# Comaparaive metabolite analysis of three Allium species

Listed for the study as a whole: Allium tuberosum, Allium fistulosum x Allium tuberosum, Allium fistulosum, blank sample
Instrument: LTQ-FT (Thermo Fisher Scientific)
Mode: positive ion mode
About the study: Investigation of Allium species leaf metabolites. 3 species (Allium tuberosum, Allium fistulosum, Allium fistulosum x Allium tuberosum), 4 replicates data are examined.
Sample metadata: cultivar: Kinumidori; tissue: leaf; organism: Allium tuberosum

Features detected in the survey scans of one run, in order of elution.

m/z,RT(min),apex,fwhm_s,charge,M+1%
810.875,50.08,1.5e4,17,-,-
1201.708,50.08,1.5e4,31,-,-
381.036,50.15,4.5e4,20,-,-
781.580,50.15,3.7e4,47,-,-
669.176,50.15,2.5e4,28,-,-
633.419,50.15,1.4e4,16,-,-
756.508,50.15,1.3e4,23,-,-
1123.759,50.15,1.2e4,35,-,-
615.407,50.18,3.9e4,33,1,43
826.527,50.18,3.7e4,13,-,-
1092.848,50.18,2.9e4,125,-,-
797.167,50.18,2.2e4,21,-,-
1124.726,50.18,1.7e4,27,-,-
781.513,50.18,1.4e4,40,-,-
614.166,50.20,1.2e4,6,-,-
638.442,50.23,3.3e4,27,-,-
783.594,50.23,3.3e4,11,-,-
521.138,50.23,2.6e4,44,-,-
1072.316,50.23,1.7e4,9,-,-
463.144,50.25,1.5e4,23,-,-
810.388,50.27,2.3e4,26,2,96
611.159,50.27,1.7e4,42,-,-
464.125,50.27,1.5e4,17,-,-
537.167,50.27,1.3e4,16,-,-
784.481,50.30,2.6e4,19,1,74
601.427,50.30,1.8e4,9,-,-
556.444,50.30,1.7e4,7,-,-
619.439,50.32,6.7e4,9,1,56
609.315,50.32,1.8e4,10,-,-
1188.698,50.32,1.8e4,14,-,-
619.533,50.34,2.3e4,53,-,-
810.956,50.39,1.2e4,26,-,-
705.213,50.42,1.7e4,13,-,-
381.037,50.44,4.9e4,26,-,-
1094.863,50.44,2.1e4,138,-,-
687.188,50.44,1.6e4,16,-,-
466.129,50.46,1.8e4,13,-,-
781.598,50.46,1.4e4,42,-,-
512.418,50.49,2.8e4,9,-,-
960.667,50.49,2.2e4,42,-,-
